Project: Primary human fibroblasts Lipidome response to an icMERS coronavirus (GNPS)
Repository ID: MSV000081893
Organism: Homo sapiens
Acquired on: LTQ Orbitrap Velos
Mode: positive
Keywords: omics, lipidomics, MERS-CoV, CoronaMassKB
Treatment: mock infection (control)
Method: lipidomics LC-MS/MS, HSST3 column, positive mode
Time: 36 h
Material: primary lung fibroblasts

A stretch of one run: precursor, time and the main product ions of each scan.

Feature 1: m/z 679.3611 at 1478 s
# over 50%
184.010; 309.260; 661.500
# 15 to 50%
423.291; 491.316; 505.454; 621.339; 660.579; 662.485
# 4 to 15%
185.032; 397.397; 441.418; 485.161; 567.403; 603.364; 617.785; 618.511; 619.538; 635.589; 643.584; 647.547
# up to 4%
644.683

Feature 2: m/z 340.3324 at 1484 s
# over 50%
267.302; 312.357
# 15 to 50%
280.331; 298.355; 322.358
# 4 to 15%
267.912; 294.309; 304.342; 323.275
# up to 4%
256.278; 282.300; 284.324; 295.276

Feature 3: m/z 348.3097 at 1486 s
# over 50%
151.124; 330.277; 331.253
# 15 to 50%
152.166; 286.351; 313.223
# 4 to 15%
89.120; 109.144; 133.106; 134.071; 222.227; 233.189; 248.314; 285.334; 288.304; 290.310; 292.319; 299.320; 312.183; 316.232; 320.391; 332.232

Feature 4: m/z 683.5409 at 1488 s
# over 50%
369.181; 627.282
# 15 to 50%
181.025; 313.119; 543.189; 571.220; 599.253
# 4 to 15%
259.107; 283.110; 353.154; 582.245; 638.309; 655.316
# up to 4%
106.883; 115.075; 227.046; 231.077; 367.202; 397.216; 487.126; 573.412; 581.246

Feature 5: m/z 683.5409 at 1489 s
# over 50%
627.342
# 15 to 50%
429.091; 628.367
# 4 to 15%
340.986; 355.082; 369.214; 571.378; 607.576; 625.503; 638.436; 647.556; 665.549
# up to 4%
427.265; 445.232; 623.504; 655.417; 666.438

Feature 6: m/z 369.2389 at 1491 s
# over 50%
351.309
# 15 to 50%
295.201; 309.339; 313.186; 326.332; 327.210; 350.330
# 4 to 15%
243.164; 267.250; 271.221; 281.161; 299.319; 310.308; 311.309; 312.316; 319.355; 323.292; 333.293; 337.383; 340.349; 341.272; 352.379

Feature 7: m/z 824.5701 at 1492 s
# over 50%
227.136; 807.652
# 15 to 50%
171.078
# 4 to 15%
309.229; 431.328; 487.368; 806.620
# up to 4%
228.118; 303.141; 639.600; 765.649

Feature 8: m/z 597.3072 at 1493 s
# over 50%
578.633; 579.475
# 15 to 50%
523.460; 537.573; 539.427; 541.354; 565.504; 580.410
# 4 to 15%
309.370; 340.309; 341.256; 465.433; 467.373; 481.473; 485.462; 495.785; 503.451; 521.454; 535.565; 540.290; 553.332; 561.365

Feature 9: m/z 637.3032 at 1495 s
# over 50%
581.241
# 15 to 50%
525.179
# 4 to 15%
337.023; 393.085; 469.116; 637.303

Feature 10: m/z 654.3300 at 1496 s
# over 50%
637.474
# 15 to 50%
636.594
# 4 to 15%
309.282; 310.282; 311.252; 486.484; 542.481
# up to 4%
283.260; 501.492; 596.536; 597.571; 598.382; 635.686

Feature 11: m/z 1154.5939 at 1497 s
# over 50%
872.327; 1137.822
# 15 to 50%
530.501; 584.565; 641.615; 784.586; 820.359; 842.644; 866.865; 867.532; 893.413; 939.791; 977.769; 1023.045; 1049.587; 1067.746; 1069.902; 1075.011; 1097.129; 1118.524; 1122.673; 1137.026

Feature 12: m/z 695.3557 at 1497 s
# over 50%
123.117; 184.073
# 15 to 50%
202.107; 283.261; 309.276; 324.216; 325.221; 371.215; 372.218; 457.192; 525.172; 557.441; 621.395
# 4 to 15%
106.876; 110.131; 151.994; 181.083; 290.147; 383.156; 435.979; 501.501; 611.006

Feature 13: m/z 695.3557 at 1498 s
# over 50%
677.545
# 15 to 50%
325.312; 371.342; 372.277; 557.488; 621.532; 622.308; 634.584; 635.558; 637.596; 639.491; 659.566; 663.504; 676.630; 678.592
# 4 to 15%
309.326; 324.302; 506.500; 537.224; 597.640; 636.614; 660.558

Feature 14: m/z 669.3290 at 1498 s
# over 50%
369.181
# 15 to 50%
181.025; 301.156; 313.119; 557.205; 613.268
# 4 to 15%
227.046; 245.093; 283.109; 501.143; 669.329
# up to 4%
147.116; 297.124; 327.135; 383.197

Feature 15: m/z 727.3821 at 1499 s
# over 50%
613.267; 669.329
# 15 to 50%
184.073; 369.181
# 4 to 15%
118.122; 543.402; 544.403; 557.205
# up to 4%
106.880; 195.097; 216.121; 221.794; 607.561; 643.296

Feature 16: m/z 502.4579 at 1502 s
# over 50%
390.387
# 15 to 50%
363.366
# 4 to 15%
140.070; 389.465; 484.481; 485.409
# up to 4%
251.204; 391.300

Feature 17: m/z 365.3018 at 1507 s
# over 50%
347.334
# 15 to 50%
365.298
# 4 to 15%
97.024; 109.100; 123.080; 151.123; 165.146; 239.158; 253.160; 263.250; 281.328; 291.229; 305.208; 307.323; 309.234; 319.310; 333.354; 337.360; 346.403; 348.338
# up to 4%
203.156; 207.173

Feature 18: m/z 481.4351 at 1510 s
# over 50%
463.419
# 15 to 50%
421.303; 445.358; 464.380
# 4 to 15%
351.102; 363.348; 367.358; 393.291; 403.434; 407.410; 422.412; 423.366; 425.358; 449.445; 462.433
# up to 4%
196.970; 295.220; 337.329; 424.386; 435.434; 437.500; 446.385

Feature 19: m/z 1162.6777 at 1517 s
# over 50%
199.168; 227.200
# 15 to 50%
200.172; 228.203
# 4 to 15%
112.960; 116.931; 121.122; 121.960; 133.090; 138.930; 260.320; 399.482; 577.861; 632.003; 685.592; 891.231; 930.634; 998.616; 1159.361

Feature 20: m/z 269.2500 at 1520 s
# over 50%
251.299
# 15 to 50%
233.249
# 4 to 15%
127.121; 191.174; 209.200; 227.253; 237.165; 252.299
# up to 4%
155.140; 157.185; 163.188; 167.183; 171.074; 181.140; 183.142; 193.203; 199.234; 210.266; 213.189

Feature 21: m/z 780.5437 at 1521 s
# over 50%
227.190; 763.633
# 15 to 50%
171.118
# 4 to 15%
487.361; 721.611; 762.724
# up to 4%
227.929; 309.353; 431.326; 475.348

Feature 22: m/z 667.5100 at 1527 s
# over 50%
496.352; 580.409
# 15 to 50%
229.142; 309.278; 440.293; 524.346
# 4 to 15%
133.085; 184.073; 376.257; 529.383
# up to 4%
92.910; 123.116; 186.862; 351.654; 412.296; 429.800; 458.496; 498.830; 594.832

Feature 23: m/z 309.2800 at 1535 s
# over 50%
291.258
# 15 to 50%
165.124; 263.239; 273.281
# 4 to 15%
109.108; 111.098; 123.067; 137.097; 151.152; 179.160; 183.140; 193.162; 197.188; 207.158; 211.138; 225.204; 239.203; 253.196
# up to 4%
95.132; 169.131; 235.196; 292.260

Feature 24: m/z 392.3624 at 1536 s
# over 50%
374.297
# 15 to 50%
148.969; 280.128; 375.259; 392.361
# 4 to 15%
149.954; 251.099; 252.069; 262.257; 266.247; 279.164; 308.249; 335.397; 336.291
# up to 4%
113.047; 167.059; 265.247; 294.310; 332.305; 347.420; 356.342; 357.201

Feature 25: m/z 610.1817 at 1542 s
# over 50%
355.069
# 15 to 50%
149.044; 221.083; 239.094; 281.050; 285.009; 299.061
# 4 to 15%
167.055; 266.998; 283.262; 344.975; 400.983; 415.035; 418.994
# up to 4%
225.042

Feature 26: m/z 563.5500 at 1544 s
# over 50%
282.229
# 15 to 50%
545.395
# 4 to 15%
473.448; 503.450; 505.484; 507.397; 527.518; 546.486; 547.457
# up to 4%
247.213; 265.325; 283.049; 309.219; 363.276; 431.416; 451.437; 480.343; 506.518; 519.484; 525.469; 555.095; 557.629

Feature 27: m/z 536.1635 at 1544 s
# over 50%
149.044; 281.050; 299.061
# 15 to 50%
344.975; 359.027; 415.035
# 4 to 15%
147.065; 167.055; 221.084; 223.063; 225.042; 239.094; 326.965; 341.017
# up to 4%
355.069; 417.855; 476.868

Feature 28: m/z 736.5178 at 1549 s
# over 50%
227.157; 719.545
# 15 to 50%
171.110
# 4 to 15%
199.083; 654.519; 718.670
# up to 4%
431.279; 487.394

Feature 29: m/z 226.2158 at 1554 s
# over 50%
167.120; 208.108
# 15 to 50%
86.118; 100.110; 150.086; 166.053; 209.212
# 4 to 15%
123.145; 136.066; 141.101; 168.115; 180.069; 184.076; 191.119
# up to 4%
111.092; 122.125; 127.048; 140.083; 153.042; 194.218; 198.167

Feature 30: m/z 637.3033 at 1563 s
# over 50%
581.241
# 15 to 50%
393.085; 525.179
# 4 to 15%
337.023; 469.116; 637.302

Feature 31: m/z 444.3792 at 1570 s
# over 50%
426.413; 427.338
# 15 to 50%
388.408; 399.445; 409.266
# 4 to 15%
149.133; 184.014; 237.140; 282.331; 285.254; 311.337; 318.218; 328.207; 329.191; 359.204; 360.421; 370.280; 381.470; 384.402; 386.448; 398.473; 412.353

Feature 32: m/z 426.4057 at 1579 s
# over 50%
408.391; 409.328
# 15 to 50%
239.144; 370.334
# 4 to 15%
214.199; 238.254; 267.219; 268.106; 284.301; 296.276; 352.341; 366.368; 368.361; 369.316; 380.176; 381.393; 390.425; 391.420; 394.459; 409.973; 424.389
# up to 4%
237.185

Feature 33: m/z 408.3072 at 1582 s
# over 50%
221.190; 250.200; 266.167; 362.355
# 15 to 50%
220.254; 222.191; 249.156; 389.402; 390.396; 406.358
# 4 to 15%
248.184; 267.191; 294.231; 334.353; 349.410; 363.300; 379.449; 391.386
# up to 4%
123.089; 206.154; 268.204; 348.363

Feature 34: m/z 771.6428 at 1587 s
# over 50%
753.651
# 15 to 50%
659.648; 673.575; 687.631; 711.812; 713.721; 727.429; 735.632; 736.766; 754.664; 763.134
# 4 to 15%
255.269; 283.336; 487.290; 527.470; 563.557; 614.574; 630.746; 652.503; 656.654; 708.689; 739.701

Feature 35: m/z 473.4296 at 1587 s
# over 50%
417.274; 455.362
# 15 to 50%
415.430; 456.341
# 4 to 15%
123.076; 173.136; 209.158; 244.180; 342.372; 343.196; 347.322; 361.270; 371.368; 399.352; 401.405; 408.939; 413.303; 416.317; 431.466; 437.458; 441.412; 445.405

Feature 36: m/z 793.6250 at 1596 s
# over 50%
608.736; 733.651; 775.635
# 15 to 50%
352.933; 465.401; 481.337; 606.797; 633.616; 663.589; 670.482; 706.509; 708.603; 719.301; 735.556; 736.312; 758.665; 776.674; 785.031
# 4 to 15%
509.082; 520.390; 731.046; 745.697

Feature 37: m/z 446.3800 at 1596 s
# over 50%
346.241
# 15 to 50%
297.278; 345.239
# 4 to 15%
149.059; 176.992; 390.226; 416.319; 428.316; 428.388
# up to 4%
95.085; 98.121; 123.116; 141.854; 160.799; 272.859; 289.236

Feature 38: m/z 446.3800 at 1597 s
# over 50%
428.414; 429.278; 430.139
# 15 to 50%
297.337; 345.276; 346.264
# 4 to 15%
245.266; 342.078; 355.366; 369.128; 373.305; 388.433; 389.470; 390.348; 401.414; 410.807; 411.410; 416.475
# up to 4%
149.000; 177.128; 320.224; 431.045

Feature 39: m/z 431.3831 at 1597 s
# over 50%
312.297
# 15 to 50%
98.984; 311.293
# up to 4%
95.085; 109.101; 123.080; 208.952; 361.025

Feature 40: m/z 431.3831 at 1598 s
# over 50%
244.116; 312.306; 413.320
# 15 to 50%
173.102; 311.302; 318.970; 320.950
# 4 to 15%
123.093; 163.134; 191.196; 209.081; 226.227; 228.254; 245.174; 343.067; 373.355; 386.391; 403.385; 414.236
# up to 4%
95.134; 371.394; 375.317

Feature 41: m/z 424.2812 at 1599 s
# over 50%
237.096; 406.390
# 15 to 50%
266.130; 407.309
# 4 to 15%
265.168; 282.090; 310.143; 326.246; 378.294; 388.340; 405.404; 422.246
# up to 4%
222.081; 236.261; 238.012; 349.961; 360.411; 368.294; 392.431; 409.425

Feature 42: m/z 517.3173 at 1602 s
# over 50%
499.423
# 15 to 50%
377.153; 391.210; 498.437
# 4 to 15%
250.964; 355.264; 356.374; 403.107; 415.362; 429.403; 443.373; 457.283; 458.667; 459.500; 461.135; 471.561; 472.553; 481.510; 482.373; 485.403; 489.247; 500.390

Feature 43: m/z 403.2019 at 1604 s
# over 50%
347.193
# 4 to 15%
291.116; 329.146; 385.319
# up to 4%
300.367; 347.997; 384.422; 386.344

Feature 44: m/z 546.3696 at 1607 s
# over 50%
529.414
# 15 to 50%
459.362; 487.310; 528.502
# 4 to 15%
455.331; 483.196; 510.459; 511.326; 527.566; 537.812
# up to 4%
235.128; 255.211; 335.159; 397.411; 434.420; 461.430; 486.352; 488.518; 490.347; 499.607; 509.711; 530.252

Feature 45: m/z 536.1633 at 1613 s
# over 50%
149.044; 281.050; 299.061
# 15 to 50%
167.055; 344.975
# 4 to 15%
104.107; 147.065; 221.084; 223.063; 225.042; 239.094; 326.965; 341.016; 359.027; 415.035
# up to 4%
184.073; 283.029; 283.263; 355.069; 417.856

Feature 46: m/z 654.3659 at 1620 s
# over 50%
598.371; 637.435
# 15 to 50%
582.346; 636.818
# 4 to 15%
542.388; 583.031; 594.579; 595.555; 596.481; 597.354; 599.404; 622.516; 645.730
# up to 4%
297.318; 367.255; 368.291; 391.145; 448.104; 569.336; 580.515; 635.867; 638.371

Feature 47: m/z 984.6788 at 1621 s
# over 50%
227.207
# 15 to 50%
199.148; 967.748
# 4 to 15%
228.021; 271.236; 331.293; 531.506
# up to 4%
243.186; 359.400; 459.450; 487.463; 503.475; 968.784

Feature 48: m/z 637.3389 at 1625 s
# over 50%
353.187; 581.225; 581.298; 637.346
# 15 to 50%
393.085; 525.169; 525.234
# 4 to 15%
165.031; 241.062; 297.124; 337.023; 469.114
# up to 4%
147.117; 229.098; 239.082

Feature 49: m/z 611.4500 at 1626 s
# over 50%
355.069; 356.070
# 15 to 50%
221.084
# 4 to 15%
149.045; 199.133; 213.148; 222.084; 239.094; 240.095; 281.051; 282.051; 285.009; 286.009; 299.061; 300.062; 309.278; 400.984; 401.984; 415.035; 416.036; 419.995; 490.055

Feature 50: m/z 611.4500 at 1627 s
# over 50%
356.126; 594.509
# 15 to 50%
355.123
# 4 to 15%
357.153; 553.646; 593.504; 595.469
# up to 4%
221.101; 281.149; 372.118; 526.464; 571.168; 578.314; 579.511; 587.166

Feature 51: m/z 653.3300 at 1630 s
# over 50%
597.378
# 4 to 15%
367.230; 447.249; 541.302; 581.978; 594.545; 595.533; 621.417; 635.576
# up to 4%
199.153; 227.206; 255.201; 311.086; 337.323; 353.222; 385.241; 391.126; 598.393

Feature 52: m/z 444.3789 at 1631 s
# over 50%
426.374; 427.368
# 15 to 50%
311.352; 318.326; 384.382; 386.404; 435.913
# 4 to 15%
223.189; 234.253; 307.352; 314.337; 325.329; 359.240; 360.294; 371.288; 372.380; 381.398; 385.380; 387.449; 399.425; 408.346; 409.324

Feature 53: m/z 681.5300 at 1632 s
# over 50%
594.505; 673.130
# 15 to 50%
547.054
# 4 to 15%
341.345; 355.914; 378.038; 663.641; 664.705
# up to 4%
177.143; 221.176; 265.112; 309.241; 385.437; 538.684; 595.394; 623.648; 628.977; 649.389; 650.893

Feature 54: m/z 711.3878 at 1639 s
# over 50%
653.429
# 15 to 50%
613.577; 637.467; 651.544; 693.595; 694.636
# 4 to 15%
227.202; 309.299; 493.492; 591.663; 604.131; 624.653; 635.567; 638.475; 650.877; 652.555; 655.531; 667.746; 674.713; 676.539; 692.637; 702.888

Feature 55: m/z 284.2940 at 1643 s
# over 50%
266.248
# 15 to 50%
224.165; 248.314; 267.261
# 4 to 15%
109.135; 155.054; 170.975; 198.138; 213.241; 214.214; 225.191; 226.194; 227.139; 228.245; 238.237; 242.278; 249.262; 251.250; 256.191; 265.274
# up to 4%
138.075; 249.979

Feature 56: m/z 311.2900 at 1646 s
# over 50%
293.286
# 15 to 50%
167.131; 275.290
# 4 to 15%
109.116; 123.092; 125.127; 137.157; 139.114; 143.106; 149.148; 151.188; 165.151; 191.165; 237.283; 251.262; 255.275; 294.281
# up to 4%
153.091; 205.206; 213.211; 223.188; 235.245

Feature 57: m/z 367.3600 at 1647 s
# over 50%
349.382
# 15 to 50%
331.355
# 4 to 15%
95.116; 97.104; 109.085; 123.078; 125.127; 137.165; 151.176; 165.157; 179.202; 191.200; 205.192; 207.228; 225.219; 233.222; 239.276; 309.350
# up to 4%
111.067; 293.259; 311.239; 350.403

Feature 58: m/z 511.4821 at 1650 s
# over 50%
104.107; 427.313
# 15 to 50%
105.110; 184.072; 291.192; 292.197; 384.226; 385.230; 426.310
# 4 to 15%
95.086; 109.101; 123.041; 123.116; 135.080; 167.979; 300.169; 301.174; 312.326; 450.241; 492.939
# up to 4%
199.133; 240.988

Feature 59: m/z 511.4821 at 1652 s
# over 50%
493.416
# 15 to 50%
385.281; 427.371; 451.326; 453.457; 479.496; 494.471
# 4 to 15%
199.197; 255.198; 281.214; 381.353; 384.351; 423.407; 426.489; 428.470; 437.374; 448.376; 450.367; 455.354; 467.370; 475.460; 502.935

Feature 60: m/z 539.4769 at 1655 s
# over 50%
270.278; 521.589; 522.269
# 15 to 50%
481.417; 506.157
# 4 to 15%
271.208; 280.967; 282.068; 283.093; 284.046; 479.424; 483.325; 503.470; 507.361; 523.136
# up to 4%
254.979; 311.160; 353.265; 451.434; 465.448; 493.586; 505.246

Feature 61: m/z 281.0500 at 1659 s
# over 50%
263.253
# 15 to 50%
123.104; 207.145; 224.819; 235.278; 245.209
# 4 to 15%
71.024; 95.091; 97.087; 109.085; 111.143; 141.176; 151.196; 165.151; 206.183; 221.178; 239.242; 262.203; 264.289
# up to 4%
183.226; 197.238; 205.229

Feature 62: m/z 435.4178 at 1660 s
# over 50%
417.429
# 15 to 50%
151.096
# 4 to 15%
95.126; 109.065; 123.094; 137.098; 165.104; 191.169; 193.133; 233.203; 293.260; 311.367; 321.071; 322.913; 379.293; 389.354; 399.381; 418.422
# up to 4%
275.227; 375.257; 378.387; 403.275

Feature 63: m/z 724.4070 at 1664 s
# over 50%
706.703; 707.542
# 15 to 50%
625.622; 626.637; 663.993; 664.865; 666.505; 688.562; 689.552; 705.971; 715.021
# 4 to 15%
309.316; 599.704; 637.495; 639.489; 650.442; 661.716; 665.610; 671.493; 687.339; 712.574; 715.789
